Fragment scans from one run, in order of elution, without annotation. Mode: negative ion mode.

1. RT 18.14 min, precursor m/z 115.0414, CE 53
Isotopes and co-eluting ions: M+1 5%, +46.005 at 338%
mz_array = [95.7581, 64.5942];
intensity_array = [909, 999];

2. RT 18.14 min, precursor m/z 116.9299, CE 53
mz_array = [116.9296, 99.9268, 73.0298, 71.0503, 65.9459];
intensity_array = [999, 729, 432, 372, 263];

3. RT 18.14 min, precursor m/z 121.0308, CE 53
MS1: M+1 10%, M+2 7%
mz_array = [121.0308, 83.2539, 63.7928];
intensity_array = [999, 226, 206];

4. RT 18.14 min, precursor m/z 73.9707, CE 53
mz_array = [73.9707, 63.4051, 58.1093, 56.7842, 55.0503, 54.2738];
intensity_array = [999, 836, 701, 659, 673, 652];

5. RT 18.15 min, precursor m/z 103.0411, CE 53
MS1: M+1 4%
mz_array = [96.4087, 93.9929, 91.9749, 80.1331, 62.5451, 60.8620];
intensity_array = [853, 974, 999, 710, 704, 617];

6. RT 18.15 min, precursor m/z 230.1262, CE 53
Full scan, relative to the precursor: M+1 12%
mz_array = [187.0519, 176.9097, 157.8765, 136.0076, 98.0708, 76.9221, 73.0409];
intensity_array = [788, 868, 860, 784, 848, 902, 999];

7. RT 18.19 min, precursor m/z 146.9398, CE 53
mz_array = [103.2000, 102.9497, 87.9260, 63.4847, 61.9883];
intensity_array = [39, 63, 86, 41, 999];

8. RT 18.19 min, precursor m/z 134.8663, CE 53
mz_array = [134.8669, 89.0248, 69.4535, 68.5511, 65.2590, 64.8430, 62.1748, 60.2115, 58.9137];
intensity_array = [999, 112, 85, 82, 99, 82, 101, 84, 79];

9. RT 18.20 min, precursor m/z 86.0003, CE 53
mz_array = [86.0005, 74.0423, 61.4851, 55.2573, 53.4422, 53.4398, 50.7812];
intensity_array = [999, 469, 475, 461, 574, 537, 417];

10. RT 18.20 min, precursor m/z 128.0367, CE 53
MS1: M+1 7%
mz_array = [128.0366, 100.1538, 99.0473];
intensity_array = [999, 486, 606];

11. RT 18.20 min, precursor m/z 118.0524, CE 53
mz_array = [74.6239, 74.2537, 74.0250, 72.8196, 72.0094, 67.7344, 67.3868];
intensity_array = [491, 488, 999, 499, 662, 537, 523];

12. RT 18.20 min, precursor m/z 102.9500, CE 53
mz_array = [98.1396, 62.7196, 59.0138, 57.0345];
intensity_array = [235, 222, 999, 460];

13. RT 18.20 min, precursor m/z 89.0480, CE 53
mz_array = [87.0095, 72.9934, 71.0140];
intensity_array = [673, 210, 999];

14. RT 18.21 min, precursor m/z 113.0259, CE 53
mz_array = [78.3317, 68.9958, 60.6115, 57.2712, 51.1985];
intensity_array = [102, 999, 93, 101, 97];

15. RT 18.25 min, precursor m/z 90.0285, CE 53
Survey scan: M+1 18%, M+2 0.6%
mz_array = [90.0285, 79.3762, 72.0177, 59.8156, 50.2736];
intensity_array = [999, 47, 48, 42, 40];

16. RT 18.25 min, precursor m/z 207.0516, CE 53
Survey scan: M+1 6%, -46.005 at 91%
mz_array = [172.2317, 143.3641, 107.1871, 76.7256, 76.2566, 73.0296, 62.0207, 57.3066, 51.5166];
intensity_array = [718, 731, 750, 808, 588, 999, 615, 613, 669];

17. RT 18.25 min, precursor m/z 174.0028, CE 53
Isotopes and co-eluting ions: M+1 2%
mz_array = [100.3709, 95.2510, 62.2270, 61.9883, 61.4238];
intensity_array = [48, 61, 43, 999, 49];

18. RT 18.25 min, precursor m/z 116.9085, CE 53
mz_array = [99.9269, 73.0297, 71.0500, 59.0137, 51.0472];
intensity_array = [999, 499, 342, 301, 250];

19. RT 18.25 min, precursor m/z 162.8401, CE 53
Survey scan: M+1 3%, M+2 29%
mz_array = [162.8407, 153.7341, 140.1175, 87.5791, 81.8080, 64.2273, 62.7993, 55.8264, 51.5831, 50.2764];
intensity_array = [999, 469, 504, 501, 474, 466, 479, 381, 375, 353];

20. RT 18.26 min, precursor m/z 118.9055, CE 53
mz_array = [116.4541, 84.9951, 63.3050, 58.4007];
intensity_array = [999, 892, 719, 675];

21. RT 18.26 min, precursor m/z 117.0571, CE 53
mz_array = [117.0570, 107.9054, 99.9271, 73.0295, 71.0503, 59.0134];
intensity_array = [999, 587, 904, 880, 846, 470];

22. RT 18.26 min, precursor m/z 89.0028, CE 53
mz_array = [87.0094, 71.0139];
intensity_array = [664, 999];

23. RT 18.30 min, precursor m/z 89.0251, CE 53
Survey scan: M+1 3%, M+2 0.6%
mz_array = [89.0251, 87.0093, 71.0139];
intensity_array = [999, 22, 25];

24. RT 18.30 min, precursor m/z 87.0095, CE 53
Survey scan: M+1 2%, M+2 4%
mz_array = [87.0094, 82.8867, 51.8920];
intensity_array = [999, 245, 250];

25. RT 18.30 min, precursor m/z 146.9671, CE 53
mz_array = [102.9498, 91.9761, 89.0248, 87.9261, 66.9279, 61.9883];
intensity_array = [67, 42, 60, 39, 30, 999];

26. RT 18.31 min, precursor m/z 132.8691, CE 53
mz_array = [132.8692, 98.0597, 91.6514, 83.8091, 67.4492, 53.2896];
intensity_array = [999, 92, 138, 92, 97, 90];

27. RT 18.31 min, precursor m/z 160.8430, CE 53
mz_array = [160.8437, 88.9193, 73.0297, 59.0138, 57.0008];
intensity_array = [999, 278, 821, 364, 262];

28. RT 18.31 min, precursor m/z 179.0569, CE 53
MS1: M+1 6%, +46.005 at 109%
mz_array = [130.0686, 119.7324, 100.2335, 85.3061, 66.5033, 63.3641, 57.9757, 55.2051];
intensity_array = [788, 779, 751, 630, 671, 643, 999, 629];

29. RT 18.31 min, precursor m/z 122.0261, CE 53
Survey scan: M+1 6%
mz_array = [122.0261, 111.4069, 94.0308, 82.3943, 63.7778, 61.9881, 59.5780, 57.7346, 50.5787];
intensity_array = [999, 580, 923, 543, 503, 815, 482, 570, 556];

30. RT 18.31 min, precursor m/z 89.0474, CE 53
mz_array = [87.0095, 71.0140];
intensity_array = [733, 999];

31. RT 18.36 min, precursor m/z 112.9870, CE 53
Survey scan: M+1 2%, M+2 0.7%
mz_array = [77.8833, 77.8374, 68.9957, 56.8248];
intensity_array = [128, 114, 999, 103];

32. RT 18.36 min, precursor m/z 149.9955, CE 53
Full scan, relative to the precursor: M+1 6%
mz_array = [133.1722, 73.0477, 59.9526, 58.0435];
intensity_array = [998, 962, 862, 999];

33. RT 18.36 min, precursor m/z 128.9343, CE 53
mz_array = [108.6401, 84.9441, 71.4090, 69.2078, 60.1463];
intensity_array = [927, 999, 834, 722, 746];

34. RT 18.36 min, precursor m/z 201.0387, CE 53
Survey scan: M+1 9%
mz_array = [102.7253, 89.0251, 83.2312, 73.2722, 71.5491];
intensity_array = [134, 999, 132, 154, 140];

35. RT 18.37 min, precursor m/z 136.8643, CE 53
mz_array = [136.8644, 131.0639, 130.0845, 93.0353, 73.0559];
intensity_array = [628, 297, 258, 999, 216];

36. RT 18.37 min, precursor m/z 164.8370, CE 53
mz_array = [164.8370, 146.0475, 134.8212, 55.0866];
intensity_array = [974, 871, 999, 699];

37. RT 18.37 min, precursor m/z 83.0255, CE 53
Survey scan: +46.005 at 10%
mz_array = [83.0256, 79.6117, 78.8631, 73.8573, 58.5955, 57.5516, 52.8522, 50.0541];
intensity_array = [999, 434, 417, 463, 488, 424, 423, 434];

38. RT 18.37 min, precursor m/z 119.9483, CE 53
mz_array = [108.7112, 85.2464, 83.6366, 83.5012, 73.5025, 71.5434, 71.4568, 63.7007, 61.9882, 61.9101, 53.1114];
intensity_array = [191, 180, 199, 178, 192, 176, 178, 195, 999, 173, 164];

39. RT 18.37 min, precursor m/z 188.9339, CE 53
mz_array = [175.0008, 144.9603, 119.0359, 104.0483, 91.9754, 84.0908, 81.9218];
intensity_array = [767, 999, 657, 632, 671, 658, 580];

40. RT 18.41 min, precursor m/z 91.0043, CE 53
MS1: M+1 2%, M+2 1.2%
mz_array = [62.2066, 56.8050];
intensity_array = [999, 952];

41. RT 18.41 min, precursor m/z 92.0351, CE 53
mz_array = [92.0352, 72.9695, 67.8832];
intensity_array = [999, 82, 70];

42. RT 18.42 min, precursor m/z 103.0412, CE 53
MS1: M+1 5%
mz_array = [103.0412, 73.0297, 59.0137, 57.0345];
intensity_array = [797, 440, 999, 372];

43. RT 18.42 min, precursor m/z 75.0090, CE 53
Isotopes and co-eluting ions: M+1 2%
mz_array = [75.0090, 68.3541, 57.1632, 54.7382];
intensity_array = [999, 94, 93, 90];

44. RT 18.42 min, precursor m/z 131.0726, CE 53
mz_array = [131.0726, 91.9748, 85.0665, 77.8840];
intensity_array = [704, 521, 999, 429];

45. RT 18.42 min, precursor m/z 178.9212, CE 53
mz_array = [106.8062, 88.7921, 61.3066, 60.2882, 56.5992, 53.7822, 53.5878];
intensity_array = [999, 999, 819, 852, 841, 810, 684];

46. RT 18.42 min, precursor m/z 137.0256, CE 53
mz_array = [93.0357, 82.0913, 70.8948];
intensity_array = [999, 189, 178];

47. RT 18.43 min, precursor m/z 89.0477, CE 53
mz_array = [87.0094, 71.0139];
intensity_array = [752, 999];

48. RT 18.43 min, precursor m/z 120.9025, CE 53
mz_array = [72.2069, 72.1077];
intensity_array = [796, 999];

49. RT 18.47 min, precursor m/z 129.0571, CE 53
mz_array = [81.1040, 67.5966, 67.4371, 62.6824, 58.0523];
intensity_array = [999, 846, 919, 897, 954];

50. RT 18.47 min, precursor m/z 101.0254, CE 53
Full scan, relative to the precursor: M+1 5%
mz_array = [101.0259, 78.0574, 73.0297, 59.0137, 55.0573];
intensity_array = [624, 510, 609, 999, 463];

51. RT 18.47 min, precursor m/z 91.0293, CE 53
mz_array = [91.0295, 72.4795];
intensity_array = [999, 302];

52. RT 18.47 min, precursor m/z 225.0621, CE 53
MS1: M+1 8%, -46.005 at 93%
mz_array = [215.7309, 108.8276, 91.5275, 68.7096, 52.3278];
intensity_array = [905, 826, 864, 860, 999];

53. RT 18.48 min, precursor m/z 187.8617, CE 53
mz_array = [142.2467, 141.8686, 132.6981, 89.6461, 71.7052, 64.8396, 54.9450, 54.2976];
intensity_array = [716, 999, 727, 788, 701, 649, 585, 564];

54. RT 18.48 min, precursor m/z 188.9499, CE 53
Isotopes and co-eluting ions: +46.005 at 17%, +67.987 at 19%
mz_array = [144.9611, 138.5062, 113.8697, 105.2140, 76.9007];
intensity_array = [999, 714, 632, 586, 658];

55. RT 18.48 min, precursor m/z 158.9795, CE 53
mz_array = [131.0515, 127.4294, 90.1578, 82.3518, 67.3633, 60.1565, 55.3815];
intensity_array = [999, 785, 837, 807, 869, 847, 817];

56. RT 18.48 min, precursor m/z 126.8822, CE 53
mz_array = [91.9724, 89.0755, 82.9465, 80.9800, 61.9587];
intensity_array = [445, 354, 999, 371, 303];

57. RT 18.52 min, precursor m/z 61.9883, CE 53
mz_array = [61.9883];
intensity_array = [999];

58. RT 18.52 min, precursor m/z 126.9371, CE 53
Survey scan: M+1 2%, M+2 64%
mz_array = [111.7471, 96.9729, 82.9468, 78.1950, 61.6275, 57.5032, 54.3182, 51.4561];
intensity_array = [400, 352, 999, 396, 340, 289, 353, 303];

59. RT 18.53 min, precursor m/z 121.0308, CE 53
mz_array = [121.0304, 104.9085, 64.9714, 52.0554];
intensity_array = [999, 163, 175, 122];

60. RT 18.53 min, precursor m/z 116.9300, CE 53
mz_array = [116.9302, 99.9267, 73.0297];
intensity_array = [999, 687, 335];

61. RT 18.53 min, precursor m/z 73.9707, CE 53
mz_array = [72.1493, 71.2075, 70.5796, 70.2335, 69.4644, 67.3588, 67.2479, 67.1109, 66.7557, 64.1211, 64.0012, 63.6490, 62.9144, 56.5048, 56.1331, 52.7886, 52.5750, 50.9981];
intensity_array = [797, 800, 840, 826, 940, 829, 778, 774, 824, 777, 780, 834, 719, 790, 999, 882, 909, 761];

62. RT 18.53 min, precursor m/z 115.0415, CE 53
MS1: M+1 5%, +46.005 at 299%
mz_array = [106.6781, 95.9618, 90.9473, 54.3511, 50.3861];
intensity_array = [999, 829, 879, 704, 630];

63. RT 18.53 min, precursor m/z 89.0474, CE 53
mz_array = [87.0095, 71.0139];
intensity_array = [582, 999];

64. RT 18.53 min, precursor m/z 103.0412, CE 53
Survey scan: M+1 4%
mz_array = [100.3263, 97.0041, 89.8363, 87.4182, 78.5444, 64.7585, 56.0313];
intensity_array = [854, 881, 811, 999, 866, 833, 728];

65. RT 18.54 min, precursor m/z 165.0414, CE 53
mz_array = [140.4731, 88.0132];
intensity_array = [999, 781];

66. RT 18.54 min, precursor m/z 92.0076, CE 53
mz_array = [71.9306, 61.3134];
intensity_array = [999, 892];

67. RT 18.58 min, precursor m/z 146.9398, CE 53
mz_array = [142.9960, 138.9476, 102.9497, 98.0437, 89.0255, 87.9259, 61.9883];
intensity_array = [43, 45, 115, 50, 57, 71, 999];

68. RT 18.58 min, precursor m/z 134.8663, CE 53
mz_array = [134.8668, 130.4380, 74.5765, 70.2493, 65.5484];
intensity_array = [999, 97, 83, 86, 110];

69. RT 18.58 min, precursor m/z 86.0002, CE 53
mz_array = [86.0002, 76.5549, 63.1730, 62.0499, 58.2942];
intensity_array = [999, 312, 402, 293, 279];

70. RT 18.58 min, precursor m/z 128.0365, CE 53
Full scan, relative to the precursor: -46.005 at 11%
mz_array = [128.0368, 78.4060, 73.1106, 67.3738, 60.0197, 54.5115, 54.1423, 53.5264, 53.0839];
intensity_array = [999, 546, 600, 448, 406, 453, 493, 428, 486];

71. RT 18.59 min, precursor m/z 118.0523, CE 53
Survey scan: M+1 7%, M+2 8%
mz_array = [102.5263, 79.1160, 74.0249, 72.0095, 60.9398];
intensity_array = [343, 339, 999, 357, 351];

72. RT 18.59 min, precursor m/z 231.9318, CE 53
mz_array = [160.3512, 130.4621, 89.7037, 81.0753, 77.6809, 75.0990, 72.1058, 66.8756];
intensity_array = [863, 807, 999, 846, 898, 810, 860, 780];

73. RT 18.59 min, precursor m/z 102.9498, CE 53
mz_array = [73.0297, 62.0144, 59.0137];
intensity_array = [349, 216, 999];

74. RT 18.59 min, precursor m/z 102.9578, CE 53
mz_array = [73.0296, 59.0401, 59.0137, 57.0345];
intensity_array = [553, 226, 999, 485];

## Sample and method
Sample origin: Rattus norvegicus
MS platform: Thermo Q Exactive Orbitrap
Health: control (group housed)
Material: serum
Time: 3 weeks treatment
Treatment: vehicle (saline)
This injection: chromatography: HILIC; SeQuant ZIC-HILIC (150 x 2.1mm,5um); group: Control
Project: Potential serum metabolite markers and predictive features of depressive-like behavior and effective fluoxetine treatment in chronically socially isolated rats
